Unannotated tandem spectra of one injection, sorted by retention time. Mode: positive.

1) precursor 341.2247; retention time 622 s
masses = { 69.0676, 73.0634, 81.0694, 83.0863, 93.0742, 95.0881, 97.0650, 99.0795, 105.0712, 107.0906, 115.0752, 119.0851, 121.1023, 127.0746, 128.0783, 133.1057, 135.1187, 143.0708, 145.1026, 159.1160, 161.1323, 163.1493, 164.1514, 179.1435, 180.1469, 245.1929, 269.1950, 287.2000 };
heights = { 11, 11, 55, 10, 9, 13, 27, 35, 17, 7, 66, 17, 11, 60, 7, 12, 20, 17, 10, 11, 57, 58, 8, 100, 23, 7, 10, 17 };

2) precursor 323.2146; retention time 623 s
masses = { 69.0695, 81.0689, 93.0693, 95.0860, 97.0629, 99.0822, 105.0711, 107.0872, 115.0749, 119.0837, 121.1006, 127.0764, 131.0872, 133.1024, 135.1203, 143.0754, 145.0997, 157.0982, 159.1194, 161.1324, 163.1487, 173.1322, 179.1470, 185.1300, 187.1457, 199.1460, 213.1651, 287.2358 };
heights = { 51, 75, 32, 40, 66, 22, 25, 37, 100, 23, 31, 19, 26, 60, 25, 19, 22, 17, 33, 49, 59, 30, 23, 27, 22, 32, 16, 43 };

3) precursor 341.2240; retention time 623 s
masses = { 69.0718, 79.0554, 81.0694, 93.0704, 95.0835, 97.0645, 99.0812, 105.0698, 107.0838, 115.0748, 119.0838, 121.1056, 125.0928, 127.0761, 128.0759, 133.1025, 135.1157, 143.0740, 145.1028, 161.1336, 162.1381, 163.1466, 164.1506, 175.1220, 179.1425, 180.1513, 199.1464, 287.2000 };
heights = { 6, 5, 29, 4, 4, 18, 20, 8, 12, 40, 6, 7, 5, 49, 4, 6, 24, 7, 6, 43, 5, 41, 6, 4, 100, 4, 5, 5 };

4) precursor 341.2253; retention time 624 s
masses = { 69.0685, 79.0552, 81.0693, 93.0697, 95.0899, 97.0651, 99.0811, 105.0686, 107.0856, 115.0757, 119.0856, 121.1015, 127.0761, 133.0975, 135.1178, 143.0669, 143.0969, 145.0882, 147.1138, 161.1322, 162.1383, 163.1483, 164.1491, 179.1436, 180.1470, 227.1694, 245.1803, 287.2031 };
heights = { 15, 4, 47, 8, 7, 18, 19, 17, 14, 50, 8, 14, 37, 8, 20, 11, 5, 5, 5, 47, 9, 42, 8, 100, 10, 6, 5, 6 };

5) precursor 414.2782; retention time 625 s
masses = { 93.0691, 131.0873, 133.1022, 143.0835, 145.0959, 159.1165, 187.1501, 195.1405, 205.1165, 207.1417, 209.1527, 219.1698, 226.1579, 245.1477, 273.1998, 283.2078, 295.1888, 301.2146, 302.2142, 317.1993, 362.2495 };
heights = { 5, 15, 6, 4, 6, 7, 4, 6, 5, 16, 4, 5, 4, 5, 6, 11, 4, 100, 11, 5, 5 };

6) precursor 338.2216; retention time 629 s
masses = { 81.0698, 95.0874, 105.0677, 109.1036, 121.1019, 131.0829, 133.1024, 135.0783, 135.1136, 147.1155, 157.1011, 173.1265, 179.1430, 183.1158, 211.1505, 245.1522, 245.1918, 255.1655, 257.1888, 267.1751, 273.1844, 275.1969, 285.1859, 286.1808, 303.1992, 304.1961, 321.2033, 322.2112 };
heights = { 9, 9, 8, 14, 9, 13, 18, 8, 12, 12, 11, 8, 19, 9, 12, 9, 11, 9, 28, 12, 16, 28, 53, 9, 25, 11, 100, 15 };

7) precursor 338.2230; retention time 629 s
masses = { 81.0697, 91.0541, 97.0647, 119.0878, 121.1013, 133.0999, 135.0816, 145.0975, 159.1122, 161.0959, 161.1329, 173.1294, 179.1429, 183.1175, 187.1115, 239.1802, 243.1685, 245.1775, 257.1869, 267.1750, 273.1834, 275.2112, 285.1838, 286.1830, 303.1949, 304.1946, 321.2052, 322.2078 };
heights = { 15, 8, 11, 10, 8, 9, 15, 11, 9, 8, 23, 8, 24, 8, 15, 8, 9, 9, 19, 21, 18, 18, 40, 15, 39, 9, 100, 18 };

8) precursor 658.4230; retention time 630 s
masses = { 321.2047, 322.2103, 323.2092, 338.2325, 339.2294 };
heights = { 100, 23, 4, 54, 8 };

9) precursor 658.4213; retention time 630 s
masses = { 319.2859, 321.2059, 322.2093, 338.2320, 339.2356 };
heights = { 3, 100, 21, 60, 17 };

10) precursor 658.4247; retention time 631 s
masses = { 321.2054, 322.2107, 323.2079, 338.2310, 339.2436, 340.2417 };
heights = { 100, 19, 5, 68, 21, 5 };

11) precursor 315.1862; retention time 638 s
masses = { 69.0729, 71.0486, 81.0693, 91.0538, 93.0651, 95.0513, 95.0874, 105.0692, 107.0857, 109.1006, 119.0821, 131.0836, 133.1005, 134.1037, 145.0970, 147.0841, 147.1117, 157.1052, 159.1134, 171.1227, 173.1332, 183.1359, 185.1313, 187.1452, 201.1309, 251.1774, 297.1822, 299.2006 };
heights = { 9, 11, 14, 17, 7, 8, 14, 22, 13, 10, 9, 31, 100, 7, 8, 10, 15, 16, 13, 13, 12, 8, 8, 17, 9, 10, 10, 8 };

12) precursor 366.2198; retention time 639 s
masses = { 131.0824, 133.1017, 145.0986, 147.0805, 157.1035, 171.1151, 185.1308, 209.1405, 211.1464, 213.1647, 229.1231, 241.1984, 257.1506, 259.2024, 267.1752, 269.1900, 273.1797, 285.1854, 286.1924, 287.1966, 303.1929, 304.1962, 305.2102, 313.1785, 314.1750, 315.1897, 331.1898, 349.1968 };
heights = { 19, 13, 15, 17, 13, 14, 14, 14, 16, 23, 15, 23, 12, 14, 32, 23, 13, 100, 18, 32, 66, 19, 35, 67, 18, 11, 26, 15 };

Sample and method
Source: Eremophila simulans
MS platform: micrOTOF-Q II
Preparation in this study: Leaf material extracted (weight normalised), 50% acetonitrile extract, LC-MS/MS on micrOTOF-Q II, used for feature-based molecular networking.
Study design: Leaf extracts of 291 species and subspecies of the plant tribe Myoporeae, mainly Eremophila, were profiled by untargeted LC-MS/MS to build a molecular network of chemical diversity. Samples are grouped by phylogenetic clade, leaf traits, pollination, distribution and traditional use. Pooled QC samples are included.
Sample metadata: setting: eremean; material: leaf extract; phylogenetic clade: h12
Project: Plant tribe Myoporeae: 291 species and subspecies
